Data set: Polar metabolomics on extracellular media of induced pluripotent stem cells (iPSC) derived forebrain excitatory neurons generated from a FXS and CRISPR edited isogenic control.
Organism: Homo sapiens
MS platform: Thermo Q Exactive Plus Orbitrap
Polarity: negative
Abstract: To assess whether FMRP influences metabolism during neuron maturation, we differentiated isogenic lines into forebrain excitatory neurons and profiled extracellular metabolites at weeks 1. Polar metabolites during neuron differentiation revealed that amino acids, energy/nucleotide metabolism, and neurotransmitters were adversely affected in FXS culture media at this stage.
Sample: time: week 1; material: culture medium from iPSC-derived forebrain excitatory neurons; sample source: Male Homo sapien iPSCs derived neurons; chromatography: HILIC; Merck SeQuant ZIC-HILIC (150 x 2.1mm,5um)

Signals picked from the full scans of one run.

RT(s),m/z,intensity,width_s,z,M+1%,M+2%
8,82.028,1.0e6,9,-,-,-
8,122.975,7.1e5,47,-,-,-
9,94.979,8.5e5,33,-,-,-
18,83.024,3.8e6,113,-,-,-
18,82.028,1.3e6,20,-,-,-
18,134.035,1.3e6,63,-,-,-
27,134.046,4.8e5,6,-,-,-
34,106.040,1.6e7,17,-,-,-
36,134.046,4.9e5,13,-,-,-
41,166.053,1.4e6,7,-,-,-
46,82.040,6.3e5,9,-,-,-
47,94.979,8.1e5,23,-,-,-
49,106.040,1.2e7,4,-,-,-
55,106.040,1.6e7,10,-,-,-
55,107.035,7.6e6,39,-,-,-
55,123.055,9.0e5,44,-,-,-
56,166.053,1.3e6,6,-,-,-
63,166.053,1.3e6,22,-,-,-
69,134.046,4.7e5,15,-,-,-
71,107.035,7.6e6,65,-,-,-
72,106.040,1.6e7,26,-,-,-
72,91.029,2.1e6,87,-,-,-
72,134.035,1.4e6,23,-,-,-
72,123.055,9.0e5,44,1,8,-
73,81.044,8.8e5,100,-,-,-
75,82.040,9.0e5,68,-,-,-
76,82.028,1.3e6,63,1,5,-
76,94.979,7.7e5,35,-,-,-
76,134.046,4.8e5,16,-,-,-
94,106.040,1.6e7,22,-,-,-
94,91.029,2.0e6,12,-,-,-
94,121.051,1.4e6,12,-,-,-
94,134.035,1.4e6,23,-,-,-
94,136.051,9.8e5,22,-,-,-
94,134.046,4.3e5,10,-,-,-
105,166.053,1.3e6,10,-,-,-
107,136.051,7.7e5,7,-,-,-
111,121.051,1.2e6,9,-,-,-
113,109.039,2.7e6,22,-,-,-
113,91.029,1.9e6,20,-,-,-
